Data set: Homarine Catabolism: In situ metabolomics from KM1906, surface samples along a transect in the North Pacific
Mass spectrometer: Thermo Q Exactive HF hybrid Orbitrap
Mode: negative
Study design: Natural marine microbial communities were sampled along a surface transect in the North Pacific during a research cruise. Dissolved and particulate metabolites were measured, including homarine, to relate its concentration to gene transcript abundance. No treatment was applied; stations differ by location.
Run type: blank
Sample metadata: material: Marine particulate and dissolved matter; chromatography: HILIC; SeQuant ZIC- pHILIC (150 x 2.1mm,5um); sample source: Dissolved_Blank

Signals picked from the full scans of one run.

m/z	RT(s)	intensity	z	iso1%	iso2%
211.047	311	8.6e4	-	-	-
212.239	313	2.8e5	-	-	-
120.056	313	2.6e5	-	-	-
212.017	313	1.6e5	-	-	-
159.066	313	1.0e5	-	-	-
88.039	313	6.7e4	-	-	-
178.081	314	2.4e5	-	-	-
65.997	314	1.6e5	-	-	-
68.013	314	1.4e5	-	-	-
138.066	314	1.2e5	-	-	-
114.019	314	8.2e4	-	-	-
115.003	314	7.5e4	-	-	-
61.969	314	6.6e4	-	-	-
95.028	314	6.3e4	-	-	-
401.899	314	6.2e4	-	-	-
123.984	314	5.6e4	-	-	-
199.170	315	1.4e5	-	-	-
237.950	315	1.0e5	-	-	-
212.235	316	2.8e5	-	-	-
149.076	316	9.7e4	-	-	-
92.024	318	2.1e5	-	-	-
111.055	318	1.4e5	-	-	-
135.097	318	1.1e5	-	-	-
186.078	318	8.5e4	-	-	-
314.930	318	8.2e4	-	-	-
257.936	319	7.9e4	-	-	-
145.051	321	2.4e5	-	-	-
118.040	321	1.5e5	-	-	-
171.067	321	1.5e5	-	-	-
121.051	321	1.5e5	-	-	-
107.043	321	1.1e5	-	-	-
159.066	322	1.1e5	-	-	-
313.931	322	3.0e5	-	-	-
180.090	322	2.2e5	-	-	-
117.018	324	9.0e4	-	-	-
127.039	324	4.4e4	-	-	-
61.001	325	2.0e5	-	-	-
122.071	328	7.9e4	-	-	-
168.049	328	6.6e4	-	-	-
65.997	328	6.2e4	-	-	-
135.035	330	7.6e4	-	-	-
137.035	330	6.8e4	-	-	-
123.938	330	4.3e4	-	-	-
107.035	331	2.6e5	-	-	-
145.051	331	1.3e5	-	-	-
187.006	331	9.0e4	-	-	-
130.040	331	8.1e4	-	-	-
100.039	331	7.4e4	-	-	-
87.008	331	5.5e4	-	-	-
111.055	332	8.9e4	-	-	-
148.051	332	7.9e4	-	-	-
149.094	332	5.5e4	-	-	-
121.051	333	7.9e4	-	-	-
71.013	333	1.0e5	-	-	-
91.039	333	6.2e4	-	-	-
170.996	333	5.5e4	-	-	-
165.018	333	5.4e4	-	-	-
311.902	335	5.5e4	-	-	-
332.884	335	5.3e4	-	-	-
474.286	335	4.8e4	-	-	-
146.024	336	5.0e4	-	-	-
122.966	337	7.4e4	-	-	-
215.082	337	6.8e4	-	-	-
61.969	337	6.7e4	-	-	-
185.081	337	5.1e4	-	-	-
157.086	338	7.3e4	-	-	-
93.017	338	5.4e4	-	-	-
123.915	338	4.6e4	-	-	-
123.984	338	3.5e4	-	-	-
134.035	339	3.0e5	-	-	-
68.013	339	3.0e5	-	-	-
65.997	339	2.9e5	-	-	-
82.029	339	2.7e5	-	-	-
120.056	339	2.5e5	-	-	-
105.045	339	2.4e5	-	-	-
86.024	339	2.4e5	-	-	-
136.051	339	2.3e5	-	-	-
148.051	339	2.2e5	-	-	-
133.051	339	2.1e5	-	-	-
111.055	339	2.1e5	-	-	-
81.045	339	1.9e5	-	-	-
157.051	339	1.6e5	-	-	-
130.040	339	1.6e5	-	-	-
61.115	339	1.6e5	-	-	-
99.019	339	1.5e5	-	-	-
110.035	339	1.5e5	-	-	-
186.078	339	1.5e5	-	-	-
107.024	339	1.5e5	-	-	-
150.066	339	1.4e5	-	-	-
138.066	339	1.4e5	-	-	-
95.024	339	1.3e5	-	-	-
173.082	339	1.2e5	-	-	-
473.283	339	1.2e5	-	-	-
97.040	339	9.9e4	-	-	-
172.121	339	9.4e4	-	-	-
137.035	339	7.4e4	-	-	-
162.959	339	6.8e4	-	-	-
146.097	339	6.7e4	-	-	-
200.002	340	2.3e5	-	-	-
152.035	341	4.7e4	-	-	-
